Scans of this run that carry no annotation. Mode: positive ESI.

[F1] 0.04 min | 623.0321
Mass, Height
289.943, 5
331.954, 11
351.959, 8
393.971, 18
413.976, 12
415.972, 13
455.987, 18
457.985, 6
475.995, 18
477.989, 31
540.006, 86
541.008, 11
558.017, 29
623.032, 100

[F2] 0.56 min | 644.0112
Mass, Height
510.728, 3
589.665, 3
591.910, 6
602.029, 13
644.011, 100

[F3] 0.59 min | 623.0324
Mass, Height
289.942, 5
331.954, 8
351.959, 7
393.970, 15
413.976, 12
415.972, 10
455.988, 15
457.983, 5
475.992, 17
477.989, 32
540.006, 83
541.010, 10
558.017, 26
623.032, 100

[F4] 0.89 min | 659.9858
Mass, Height
106.951, 30
122.925, 44
158.962, 14
174.939, 21
190.897, 11
226.949, 44
242.925, 100
250.870, 11
258.900, 34
275.881, 16
304.897, 22
378.904, 30
394.881, 12
446.894, 22

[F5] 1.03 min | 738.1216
Mass, Height
100.077, 98
100.100, 5
101.080, 8
102.081, 8
117.045, 6
117.103, 100
166.060, 4
169.097, 5
469.692, 4
548.019, 4
549.887, 5
557.688, 5
586.791, 4
622.023, 11

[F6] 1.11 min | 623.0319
Mass, Height
289.943, 8
331.955, 9
351.957, 7
393.971, 20
413.979, 12
415.972, 12
455.989, 19
475.994, 20
477.991, 36
478.989, 6
540.007, 86
541.007, 10
558.018, 32
623.032, 100

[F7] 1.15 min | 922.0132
Mass, Height
104.110, 15
222.016, 5
234.000, 5
280.098, 5
288.797, 5
296.063, 5
324.136, 6
424.873, 7
524.884, 5
624.976, 4
681.874, 5
741.714, 5
770.781, 5
922.013, 100

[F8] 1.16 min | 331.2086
Mass, Height
118.062, 4
118.086, 86
119.091, 3
127.087, 5
154.099, 4
155.082, 64
156.089, 3
172.107, 8
186.126, 3
197.105, 3
214.130, 100
215.124, 11
239.044, 3
312.284, 4

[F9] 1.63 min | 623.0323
Mass, Height
289.944, 5
329.958, 5
331.953, 8
351.960, 8
393.971, 20
413.978, 12
415.972, 12
455.987, 16
475.994, 23
477.990, 30
540.006, 85
541.009, 13
558.016, 31
623.031, 100

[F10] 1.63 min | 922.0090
Mass, Height
424.857, 3
554.843, 4
789.987, 3
890.653, 3
922.010, 100

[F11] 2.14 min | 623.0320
Mass, Height
289.944, 6
331.954, 11
351.960, 7
393.971, 18
413.977, 13
415.971, 12
455.988, 16
457.982, 6
475.995, 17
477.989, 30
540.006, 88
541.010, 10
558.017, 27
623.033, 100

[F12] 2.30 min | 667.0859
Mass, Height
455.989, 2
475.997, 3
477.988, 2
540.008, 11
558.027, 4
622.029, 100
623.034, 17

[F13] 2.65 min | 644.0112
Mass, Height
244.924, 4
245.079, 5
355.951, 6
375.967, 4
388.784, 5
423.861, 6
427.827, 5
429.438, 4
478.723, 6
489.948, 4
569.824, 4
622.032, 7
644.011, 100

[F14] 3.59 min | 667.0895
Mass, Height
393.961, 2
394.996, 3
477.999, 4
540.005, 10
622.028, 100
622.279, 2
622.335, 2
623.029, 13
623.180, 2

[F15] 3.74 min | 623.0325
Mass, Height
289.943, 6
331.953, 13
351.962, 8
393.971, 18
413.975, 11
415.975, 12
455.987, 18
457.982, 6
475.994, 20
477.990, 31
540.006, 85
541.010, 12
558.016, 30
623.032, 100

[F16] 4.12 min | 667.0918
Mass, Height
416.971, 2
540.008, 10
622.028, 100
623.030, 10
624.042, 3

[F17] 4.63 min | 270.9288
Mass, Height
136.931, 29
154.942, 25
172.949, 25
176.941, 6
179.104, 7
190.963, 100
193.957, 11
208.978, 11
234.911, 9
240.970, 8
252.914, 34
254.915, 7
258.972, 10
270.926, 21

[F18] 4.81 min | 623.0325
Mass, Height
291.939, 5
331.955, 11
351.961, 11
373.966, 5
393.971, 25
413.976, 14
415.973, 13
455.988, 18
475.994, 19
477.989, 37
540.007, 93
541.011, 9
558.017, 27
623.032, 100

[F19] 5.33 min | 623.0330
Mass, Height
289.943, 9
331.953, 11
351.960, 8
393.971, 23
413.976, 14
415.972, 11
455.987, 19
457.983, 7
475.993, 22
477.988, 36
540.006, 96
541.009, 10
558.017, 37
623.032, 100

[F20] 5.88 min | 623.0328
Mass, Height
289.943, 8
331.952, 13
351.960, 9
393.971, 26
413.976, 13
415.972, 14
455.987, 17
457.983, 6
475.992, 23
477.989, 35
540.006, 91
541.007, 13
558.017, 30
623.032, 100

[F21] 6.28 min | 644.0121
Mass, Height
151.079, 6
229.044, 6
241.047, 5
285.169, 4
507.340, 5
548.833, 5
578.783, 4
602.024, 11
644.010, 100

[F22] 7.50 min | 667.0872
Mass, Height
207.113, 3
255.028, 3
290.923, 3
393.964, 4
402.954, 3
410.950, 3
424.985, 3
457.989, 4
539.930, 3
540.006, 17
541.000, 5
601.803, 4
622.028, 100
623.032, 11

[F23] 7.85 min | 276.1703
Mass, Height
197.130, 8
204.944, 16
206.926, 8
222.953, 14
224.935, 10
240.963, 62
241.966, 14
242.949, 17
258.976, 100
259.971, 14
260.955, 33
261.956, 11
262.935, 19
263.930, 8

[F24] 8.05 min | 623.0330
Mass, Height
289.943, 7
331.954, 10
351.962, 8
393.972, 19
413.977, 17
415.975, 12
455.988, 16
457.986, 5
475.994, 24
477.990, 30
540.006, 91
541.011, 11
558.018, 26
623.033, 100

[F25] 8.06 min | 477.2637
Mass, Height
138.056, 6
189.100, 5
199.105, 7
220.102, 6
266.169, 7
276.158, 11
294.171, 13
296.169, 5
373.149, 5
397.236, 5
414.185, 8
432.204, 91
433.205, 21
477.264, 100

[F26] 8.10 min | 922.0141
Mass, Height
151.082, 4
188.062, 4
329.145, 4
422.686, 6
504.429, 6
545.017, 4
622.038, 11
637.874, 5
644.016, 14
677.974, 5
690.803, 4
758.189, 5
868.192, 4
922.012, 100

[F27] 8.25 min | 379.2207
Mass, Height
100.079, 7
132.084, 16
151.074, 36
158.072, 8
183.147, 10
198.098, 8
220.131, 11
229.156, 100
230.126, 9
230.154, 12
302.117, 8
323.839, 7
333.087, 7
341.932, 8

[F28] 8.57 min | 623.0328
Mass, Height
289.942, 7
290.927, 6
331.952, 12
351.957, 9
393.970, 25
413.977, 15
415.972, 14
455.986, 19
475.993, 24
477.990, 37
540.005, 95
541.008, 12
558.016, 29
623.031, 100

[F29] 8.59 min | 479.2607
Mass, Height
120.080, 12
181.095, 19
182.098, 7
191.081, 7
198.125, 8
209.094, 13
217.118, 25
226.120, 24
261.124, 100
314.166, 17
323.173, 15
420.228, 8
434.209, 9
436.252, 16

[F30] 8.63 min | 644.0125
Mass, Height
120.081, 10
155.078, 8
183.188, 10
219.136, 9
281.034, 8
307.158, 7
316.138, 9
351.101, 8
479.684, 10
495.697, 9
502.674, 8
561.138, 7
602.023, 10
644.009, 100

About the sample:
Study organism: Colostethus panamansis
Instrument: maXis
Run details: extract: ethyl acetate; setting: ventral skin; medium: R2A broth
Dataset: 3D molecular cartography of the Panamanian rocket frog Colostethus panamansis (Dendrobatidae)
MassIVE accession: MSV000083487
